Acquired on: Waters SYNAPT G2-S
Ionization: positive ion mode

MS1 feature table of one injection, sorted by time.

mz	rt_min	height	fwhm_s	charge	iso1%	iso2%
814.5610	10.45	1.0e3	20	1	58	-
810.5298	10.45	8.9e2	37	-	-	-
230.1444	10.45	5.1e2	28	-	-	-
768.5317	10.45	5.0e2	37	-	-	-
600.5027	10.45	2.5e2	42	-	-	-
660.5671	10.53	1.0e3	20	-	-	-
174.1277	10.53	1.0e3	178	-	-	-
762.4932	10.53	9.7e2	41	-	-	-
804.4871	10.53	8.2e2	37	-	-	-
821.5132	10.53	7.6e2	33	-	-	-
727.5606	10.53	6.8e2	29	-	-	-
809.5902	10.53	5.8e2	44	-	-	-
812.5463	10.53	5.7e2	44	-	-	-
590.5830	10.53	5.6e2	17	-	-	-
790.5193	10.59	6.4e2	33	-	-	-
213.1091	10.59	6.2e2	93	-	-	-
793.5663	10.59	6.1e2	20	-	-	-
838.5644	10.59	4.4e2	33	-	-	-
828.5591	10.59	4.3e2	28	-	-	-
745.5614	10.59	3.4e2	37	-	-	-
622.6121	10.65	9.7e2	28	-	-	-
326.3777	10.65	6.2e2	109	-	-	-
152.1185	10.65	4.4e2	60	-	-	-
746.5666	10.65	4.2e2	45	-	-	-
405.1722	10.65	3.8e2	52	-	-	-
150.1280	10.65	3.8e2	24	-	-	-
784.4810	10.65	3.7e2	40	-	-	-
773.6472	10.65	3.6e2	17	-	-	-
339.2851	10.65	3.0e2	37	-	-	-
826.5395	10.73	7.6e2	21	-	-	-
787.5810	10.73	6.5e2	28	-	-	-
819.0659	10.73	6.2e2	21	-	-	-
792.5392	10.73	5.5e2	73	-	-	-
383.3185	10.73	3.4e2	69	-	-	-
689.5130	10.79	8.0e2	13	-	-	-
273.0944	10.79	6.5e2	57	-	-	-
774.5322	10.79	4.8e2	61	-	-	-
125.0710	10.79	3.8e2	130	-	-	-
848.5564	10.87	1.1e3	25	-	-	-
763.5042	10.87	9.2e2	60	-	-	-
185.1142	10.87	6.8e2	158	-	-	-
767.5477	10.87	6.1e2	40	-	-	-
108.0813	10.87	4.5e2	48	-	-	-
165.1030	10.87	2.7e2	28	-	-	-
776.5493	10.87	2.3e2	20	-	-	-
768.5842	10.93	9.7e2	23	1	47	-
845.5357	10.93	8.3e2	17	-	-	-
840.4907	10.93	5.6e2	23	-	-	-
835.5314	10.93	5.3e2	53	-	-	-
335.1250	10.93	5.0e2	68	-	-	-
236.1668	10.93	4.2e2	28	-	-	-
303.1044	10.93	3.5e2	48	-	-	-
230.2478	10.93	3.0e2	48	-	-	-
187.0965	10.93	3.0e2	37	-	-	-
497.2781	10.93	2.6e2	20	-	-	-
787.5917	11.01	7.8e2	23	-	-	-
774.5585	11.01	7.6e2	41	-	-	-
166.0970	11.01	6.3e2	109	-	-	-
794.6139	11.01	6.0e2	37	-	-	-
625.5157	11.01	5.1e2	72	-	-	-
759.6350	11.01	4.2e2	23	-	-	-
786.5203	11.01	3.4e2	33	-	-	-
809.5610	11.01	3.4e2	33	-	-	-
817.5744	11.06	1.1e3	25	-	-	-
756.5528	11.06	1.0e3	28	1	70	-
643.5276	11.06	9.1e2	15	-	-	-
837.5350	11.06	8.9e2	65	-	-	-
659.4939	11.06	8.8e2	28	-	-	-
797.5594	11.06	7.0e2	23	-	-	-
815.5438	11.06	5.7e2	45	-	-	-
377.1195	11.06	4.4e2	158	-	-	-
797.5956	11.06	4.0e2	20	-	-	-
149.1074	11.06	3.7e2	77	-	-	-
149.0821	11.06	3.5e2	120	-	-	-
405.1687	11.06	3.4e2	48	-	-	-
175.1319	11.06	3.4e2	61	-	-	-
826.5660	11.06	3.1e2	23	-	-	-
804.4941	11.12	1.1e3	20	-	-	-
715.4875	11.12	7.5e2	15	-	-	-
794.5220	11.12	7.0e2	50	-	-	-
817.5850	11.12	6.3e2	45	-	-	-
243.1208	11.12	6.1e2	56	-	-	-
718.4641	11.12	3.7e2	28	-	-	-
192.1366	11.12	2.7e2	33	-	-	-
798.5148	11.20	1.1e3	20	-	-	-
633.4833	11.20	9.8e2	17	-	-	-
457.2693	11.20	9.4e2	13	-	-	-
820.5312	11.20	7.6e2	57	-	-	-
775.5602	11.20	6.5e2	28	-	-	-
618.5067	11.20	4.6e2	23	-	-	-
230.1419	11.20	4.5e2	48	-	-	-
139.0979	11.20	4.0e2	169	-	-	-
659.3883	11.26	9.7e2	25	-	-	-
743.5206	11.26	6.2e2	33	-	-	-
766.5201	11.26	6.1e2	56	-	-	-
150.1027	11.26	5.5e2	133	-	-	-
742.5444	11.26	5.5e2	17	-	-	-
799.5543	11.26	5.1e2	48	-	-	-
107.0607	11.26	4.8e2	61	-	-	-
194.1293	11.26	3.8e2	25	-	-	-
809.6495	11.26	3.8e2	28	-	-	-
190.1339	11.26	3.2e2	45	-	-	-
778.4751	11.26	3.0e2	53	-	-	-
774.5722	11.34	4.2e2	32	-	-	-
280.0962	11.34	4.1e2	96	-	-	-
521.3552	11.34	3.5e2	36	-	-	-
832.5937	11.34	3.3e2	40	-	-	-
354.2835	11.34	2.8e2	109	-	-	-
311.2555	11.34	2.8e2	88	-	-	-
385.2704	11.34	2.4e2	45	-	-	-
138.1024	11.40	7.2e2	110	-	-	-
812.5469	11.40	5.0e2	32	-	-	-
261.1309	11.40	4.7e2	163	-	-	-
798.5436	11.40	4.2e2	28	-	-	-
193.1329	11.40	4.1e2	96	-	-	-
816.4895	11.48	1.1e3	48	-	-	-
814.6861	11.48	8.9e2	73	-	-	-
838.5671	11.48	8.4e2	28	-	-	-
333.0931	11.48	6.1e2	113	-	-	-
761.5868	11.48	5.7e2	28	-	-	-
701.5297	11.48	5.3e2	20	-	-	-
724.6022	11.48	4.5e2	20	-	-	-
800.5588	11.48	2.3e2	48	-	-	-
261.1094	11.54	8.9e2	113	-	-	-
520.3521	11.54	7.4e2	105	-	-	-
765.5164	11.54	6.1e2	25	-	-	-
233.0781	11.54	5.8e2	36	-	-	-
152.1185	11.54	4.7e2	101	-	-	-
429.2392	11.54	3.2e2	16	-	-	-
239.0885	11.54	2.6e2	28	-	-	-
255.1194	11.54	2.6e2	68	-	-	-
748.5742	11.54	2.3e2	32	-	-	-
746.5648	11.59	9.9e2	48	-	-	-
836.5272	11.59	9.3e2	65	-	-	-
361.1487	11.59	8.3e2	56	-	-	-
743.5317	11.59	7.5e2	48	-	-	-
768.5578	11.59	6.6e2	40	-	-	-
767.5467	11.59	6.4e2	73	-	-	-
201.0725	11.59	5.6e2	56	-	-	-
176.1177	11.59	4.7e2	113	-	-	-
768.5376	11.59	4.6e2	35	-	-	-
787.5742	11.59	2.5e2	25	-	-	-
772.5685	11.67	6.9e2	36	-	-	-
162.1029	11.67	6.0e2	100	-	-	-
185.1166	11.67	5.7e2	25	-	-	-
784.5257	11.67	4.1e2	65	-	-	-
150.1277	11.67	3.7e2	84	-	-	-
332.3310	11.67	3.7e2	109	-	-	-
738.4977	11.67	2.6e2	40	-	-	-
449.1975	11.67	2.3e2	40	-	-	-
823.5646	11.73	6.0e2	80	-	-	-
824.5773	11.73	5.9e2	28	-	-	-
251.0449	11.73	4.3e2	23	-	-	-
774.5947	11.73	3.4e2	49	-	-	-
226.1587	11.73	3.1e2	71	-	-	-
262.1796	11.73	2.6e2	73	-	-	-
788.5950	11.73	2.4e2	23	-	-	-
829.5415	11.81	9.7e2	36	-	-	-
707.4902	11.81	9.2e2	21	-	-	-
795.5627	11.81	5.7e2	56	-	-	-
845.5318	11.81	4.1e2	33	-	-	-
787.5407	11.81	3.8e2	35	-	-	-
151.1234	11.81	3.6e2	73	-	-	-
767.4505	11.81	3.3e2	53	-	-	-
835.6467	11.81	2.3e2	33	-	-	-
797.5281	11.87	7.9e2	16	-	-	-
790.5240	11.87	5.9e2	124	-	-	-
130.0650	11.87	5.1e2	153	-	-	-
810.5388	11.87	5.0e2	28	1	80	-
800.5313	11.87	4.9e2	72	-	-	-
793.4665	11.87	3.7e2	20	-	-	-
236.1683	11.87	3.3e2	60	-	-	-
792.5822	11.87	2.8e2	25	-	-	-
155.1544	11.87	2.1e2	48	-	-	-
814.5589	11.95	9.7e2	32	-	-	-
788.5131	11.95	9.3e2	84	-	-	-
773.5015	11.95	6.2e2	48	-	-	-
747.5673	11.95	5.9e2	48	-	-	-
792.4955	11.95	5.8e2	56	1	66	-
762.5127	11.95	3.4e2	32	-	-	-
816.5513	11.95	3.3e2	28	-	-	-
331.2084	11.95	3.3e2	76	-	-	-
383.3190	11.95	3.2e2	36	-	-	-
465.1721	11.95	3.0e2	36	-	-	-
776.5157	12.00	1.1e3	28	1	34	-
842.5866	12.00	5.7e2	36	-	-	-
777.5142	12.00	5.3e2	28	-	-	-
109.0762	12.00	4.9e2	190	-	-	-
826.5798	12.00	4.0e2	15	-	-	-
772.5319	12.00	2.5e2	23	-	-	-
285.2048	12.00	2.5e2	33	-	-	-
848.7639	12.00	1.9e2	25	-	-	-
818.5841	12.06	1.1e3	48	-	-	-
773.5113	12.06	8.8e2	28	-	-	-
813.6924	12.06	7.6e2	32	-	-	-
774.5611	12.06	7.5e2	36	1	38	-
841.5731	12.06	5.5e2	20	-	-	-
773.5747	12.06	5.0e2	40	-	-	-
405.1724	12.06	4.8e2	68	-	-	-
213.1099	12.14	7.1e2	48	-	-	-
